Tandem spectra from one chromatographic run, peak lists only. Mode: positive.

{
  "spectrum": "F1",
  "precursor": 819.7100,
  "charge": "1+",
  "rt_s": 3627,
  "ions": [[183.991, 100], [184.972, 25], [185.965, 8], [463.306, 6], [548.554, 2], [634.597, 16], [678.647, 2], [695.574, 2], [704.572, 1], [760.581, 4], [761.616, 2], [800.739, 2], [801.723, 15], [802.686, 2]]
}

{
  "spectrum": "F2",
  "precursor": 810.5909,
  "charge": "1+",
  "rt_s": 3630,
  "ions": [[184.019, 62], [537.504, 17], [551.551, 13], [625.547, 25], [627.648, 12], [630.643, 100], [632.685, 9], [648.673, 44], [669.648, 8], [750.611, 8], [751.547, 70], [752.609, 9], [767.661, 9], [793.559, 6]]
}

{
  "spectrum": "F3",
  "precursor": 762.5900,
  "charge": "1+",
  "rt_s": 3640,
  "ions": [[183.998, 100], [184.992, 22], [185.992, 8], [378.272, 2], [385.247, 1], [577.531, 29], [621.612, 12], [744.510, 2]]
}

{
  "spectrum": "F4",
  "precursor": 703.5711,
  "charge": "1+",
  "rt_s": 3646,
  "ions": [[183.979, 100], [339.257, 2], [340.265, 2], [364.231, 11], [365.243, 9], [605.487, 1], [685.579, 20]]
}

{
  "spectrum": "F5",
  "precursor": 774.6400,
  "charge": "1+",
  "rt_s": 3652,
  "ions": [[184.019, 100], [185.025, 2], [385.277, 5], [390.264, 15], [510.487, 1], [589.583, 3], [633.605, 18], [651.644, 2], [731.625, 14], [732.501, 3], [756.627, 4], [757.665, 1]]
}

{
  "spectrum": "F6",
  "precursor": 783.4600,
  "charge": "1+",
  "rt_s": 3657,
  "ions": [[184.032, 46], [339.978, 4], [389.407, 9], [390.412, 5], [391.404, 7], [407.402, 26], [408.396, 15], [409.405, 24], [599.532, 17], [600.515, 10], [723.520, 100], [724.524, 71], [765.764, 6], [766.441, 13]]
}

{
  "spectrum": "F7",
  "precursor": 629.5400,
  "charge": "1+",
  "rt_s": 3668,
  "ions": [[163.076, 3], [203.103, 3], [267.185, 5], [271.212, 10], [289.333, 7], [327.297, 3], [341.284, 100], [342.267, 44], [343.283, 25], [345.233, 26], [555.583, 3], [573.513, 3], [611.445, 4], [612.439, 3]]
}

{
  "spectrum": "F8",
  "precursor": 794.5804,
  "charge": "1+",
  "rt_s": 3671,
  "ions": [[184.010, 99], [264.252, 5], [495.515, 4], [521.459, 10], [523.485, 19], [535.484, 4], [549.471, 7], [614.559, 11], [653.572, 100], [670.741, 4], [735.508, 31], [738.687, 7], [776.503, 5], [777.606, 5]]
}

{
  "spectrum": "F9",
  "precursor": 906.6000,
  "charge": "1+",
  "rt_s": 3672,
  "ions": [[184.040, 96], [185.163, 8], [283.158, 7], [287.018, 12], [577.474, 9], [605.673, 12], [623.518, 8], [646.590, 18], [765.691, 100], [770.697, 43], [821.608, 23], [846.799, 7], [847.710, 20], [888.873, 25]]
}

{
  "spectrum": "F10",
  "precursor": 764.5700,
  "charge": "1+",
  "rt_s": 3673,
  "ions": [[183.991, 41], [184.969, 13], [185.993, 7], [378.261, 22], [387.255, 6], [493.396, 29], [507.495, 9], [521.471, 15], [579.553, 32], [605.656, 13], [623.528, 100], [705.516, 8], [746.764, 9], [747.765, 6]]
}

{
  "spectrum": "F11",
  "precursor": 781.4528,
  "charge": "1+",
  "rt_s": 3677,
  "ions": [[184.008, 4], [339.984, 15], [389.389, 39], [392.312, 7], [407.391, 100], [420.431, 4], [421.374, 4], [640.688, 8], [656.663, 11], [657.685, 7], [721.498, 9], [722.498, 10], [763.716, 8], [764.414, 27]]
}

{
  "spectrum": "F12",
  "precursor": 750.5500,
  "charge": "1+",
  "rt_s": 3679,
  "ions": [[184.036, 5], [185.088, 3], [359.239, 7], [361.241, 15], [364.245, 100], [365.303, 7], [387.271, 39], [390.260, 68], [390.870, 4], [392.248, 26], [609.488, 14], [626.598, 3], [707.561, 4], [732.558, 30]]
}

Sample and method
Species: Homo sapiens
Acquired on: LTQ Orbitrap Velos
Preparation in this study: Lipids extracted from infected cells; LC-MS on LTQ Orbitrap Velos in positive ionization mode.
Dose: MOI 5
Treatment: mock infection
Method: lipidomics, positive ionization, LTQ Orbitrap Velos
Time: 12 h post-infection
Material: cells
Strain: 2B4
Dataset: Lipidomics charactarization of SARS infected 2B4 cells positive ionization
